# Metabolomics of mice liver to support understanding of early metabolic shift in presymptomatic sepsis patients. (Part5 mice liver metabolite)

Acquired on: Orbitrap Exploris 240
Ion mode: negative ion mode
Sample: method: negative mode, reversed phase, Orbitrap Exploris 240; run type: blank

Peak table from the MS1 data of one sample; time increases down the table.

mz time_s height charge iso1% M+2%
215.862 626 2.9e4 - - -
230.906 626 2.6e4 - - -
197.808 626 2.5e4 - - -
342.854 627 4.4e4 - - -
231.871 627 3.7e4 - - -
535.808 627 3.1e4 - - -
135.895 627 2.8e4 - - -
128.871 627 2.7e4 - - -
248.922 627 2.7e4 - - -
526.809 627 2.6e4 - - -
667.704 627 2.4e4 - - -
102.934 628 7.3e4 - - -
358.841 628 5.7e4 - - -
327.831 628 4.9e4 - - -
672.780 628 4.3e4 - - -
481.793 628 2.7e4 - - -
335.881 628 2.6e4 - - -
123.911 628 2.6e4 - - -
179.903 628 2.4e4 - - -
337.875 628 2.7e4 - - -
209.928 628 2.4e4 - - -
102.957 629 3.3e4 - - -
616.768 629 3.3e4 - - -
608.735 629 3.2e4 - - -
468.816 629 2.9e4 - - -
293.179 629 2.7e4 - - -
414.851 630 3.9e4 - - -
669.749 630 3.7e4 - - -
679.705 630 3.4e4 - - -
159.887 630 3.4e4 - - -
678.797 630 3.3e4 - - -
493.819 630 3.2e4 - - -
75.009 630 3.1e4 - - -
591.762 630 2.9e4 - - -
617.767 630 2.8e4 - - -
187.097 630 2.8e4 - - -
159.008 630 2.7e4 - - -
418.846 630 2.6e4 - - -
556.720 630 4.2e4 - - -
114.949 630 4.0e4 - - -
403.850 630 3.3e4 - - -
147.935 630 3.1e4 - - -
176.949 630 3.1e4 - - -
365.884 630 3.1e4 - - -
606.789 630 2.9e4 - - -
162.934 630 2.9e4 - - -
343.893 630 2.8e4 - - -
116.907 630 2.6e4 - - -
235.827 631 4.7e4 - - -
216.870 631 4.2e4 - - -
157.863 631 3.3e4 - - -
181.907 631 2.7e4 - - -
221.843 631 2.5e4 - - -
234.932 631 2.5e4 - - -
227.887 631 2.3e4 - - -
458.862 632 4.8e4 - - -
489.826 632 4.5e4 - - -
187.889 632 4.3e4 - - -
594.839 632 3.2e4 - - -
483.792 632 3.0e4 - - -
223.901 632 9.0e4 - - -
463.891 632 3.9e4 - - -
208.977 632 2.8e4 - - -
210.916 632 2.8e4 - - -
466.796 632 2.5e4 - - -
738.767 633 5.0e4 - - -
426.829 633 4.4e4 - - -
294.880 633 3.8e4 - - -
372.900 633 3.3e4 - - -
333.864 633 3.0e4 - - -
306.860 633 2.8e4 - - -
641.778 633 2.7e4 - - -
274.960 634 4.7e4 - - -
517.779 634 3.5e4 - - -
550.800 634 3.2e4 - - -
166.994 634 2.6e4 - - -
174.961 634 2.4e4 - - -
266.896 634 3.3e4 - - -
119.033 634 3.2e4 - - -
191.946 634 3.0e4 - - -
336.846 634 2.6e4 - - -
192.890 634 2.4e4 - - -
248.922 635 3.7e4 - - -
417.849 635 3.4e4 - - -
344.864 635 3.3e4 - - -
598.780 635 3.0e4 - - -
582.881 635 4.7e4 - - -
464.803 635 3.0e4 - - -
178.949 635 3.0e4 - - -
142.929 636 4.2e4 - - -
384.874 636 3.9e4 - - -
202.929 636 3.7e4 - - -
241.914 637 8.6e4 - - -
147.947 637 7.3e4 - - -
174.926 637 5.5e4 - - -
201.867 637 5.2e4 - - -
174.952 637 4.4e4 - - -
259.872 637 4.1e4 - - -
225.799 637 3.7e4 - - -
228.897 637 3.6e4 - - -
114.949 637 3.4e4 - - -
604.792 637 5.1e4 - - -
519.778 637 3.8e4 - - -
155.897 637 3.7e4 - - -
320.834 637 3.5e4 - - -
539.825 637 3.2e4 - - -
404.955 637 3.1e4 - - -
184.890 637 3.1e4 - - -
330.827 637 2.8e4 - - -
533.808 637 2.4e4 - - -
102.934 638 9.5e4 - - -
186.934 638 4.5e4 - - -
394.817 638 3.1e4 - - -
128.871 638 3.0e4 - - -
262.858 638 3.0e4 - - -
611.717 638 2.8e4 - - -
257.905 638 2.8e4 - - -
275.880 638 2.5e4 - - -
267.934 638 2.4e4 - - -
667.704 638 2.3e4 - - -
147.935 639 3.7e4 - - -
624.707 639 3.6e4 - - -
669.749 639 3.2e4 - - -
276.896 639 3.0e4 - - -
199.887 639 3.0e4 - - -
494.816 639 2.7e4 - - -
466.797 639 2.3e4 - - -
516.823 639 3.2e4 - - -
437.814 639 2.5e4 - - -
407.879 640 4.4e4 - - -
350.858 640 3.1e4 - - -
523.813 640 2.9e4 - - -
187.097 640 2.8e4 - - -
117.000 640 2.4e4 - - -
312.837 641 5.2e4 - - -
297.925 641 3.6e4 - - -
178.904 641 3.0e4 - - -
598.855 641 5.0e4 - - -
159.887 641 4.9e4 - - -
172.894 641 4.2e4 - - -
468.816 641 2.8e4 - - -
342.825 641 2.6e4 - - -
462.878 642 7.1e4 - - -
146.884 642 4.4e4 - - -
306.908 642 3.2e4 - - -
513.311 643 9.4e4 - - -
678.797 643 3.9e4 - - -
130.940 643 2.7e4 - - -
778.710 643 2.6e4 - - -
324.908 643 2.8e4 - - -
349.903 644 4.3e4 - - -
75.009 644 3.8e4 - - -
292.883 644 3.7e4 - - -
553.876 644 3.2e4 - - -
156.895 644 3.1e4 - - -
482.811 644 2.5e4 - - -
209.919 645 4.3e4 - - -
309.174 645 3.2e4 - - -
388.890 645 2.4e4 - - -
102.933 645 5.6e4 - - -
522.776 645 2.9e4 - - -
318.872 645 2.7e4 - - -
250.884 646 3.8e4 - - -
186.853 646 3.0e4 - - -
244.884 646 2.8e4 - - -
624.755 647 4.1e4 - - -
365.884 647 4.0e4 - - -
131.944 647 3.4e4 - - -
142.929 647 3.3e4 - - -
128.871 647 2.5e4 - - -
102.934 647 8.1e4 - - -
262.858 647 4.0e4 - - -
256.921 647 3.8e4 - - -
464.803 647 3.7e4 - - -
565.837 647 3.0e4 - - -
154.974 647 2.7e4 - - -
321.211 648 8.8e4 - - -
260.917 648 5.7e4 - - -
147.939 648 3.8e4 - - -
204.974 648 3.3e4 - - -
454.135 648 3.0e4 - - -
498.851 648 2.7e4 - - -
690.751 648 2.4e4 - - -
309.857 649 4.4e4 - - -
186.934 649 3.6e4 - - -
218.952 649 3.3e4 - - -
191.946 649 3.1e4 - - -
216.870 649 3.0e4 - - -
335.881 649 2.9e4 - - -
236.920 649 2.8e4 - - -
187.873 649 2.5e4 - - -
306.859 649 2.4e4 - - -
418.846 649 3.2e4 - - -
119.033 649 3.0e4 - - -
557.337 650 7.6e4 - - -
336.846 650 2.9e4 - - -
209.929 650 2.7e4 - - -
165.894 651 4.7e4 - - -
86.947 651 4.6e4 - - -
124.891 651 4.6e4 - - -
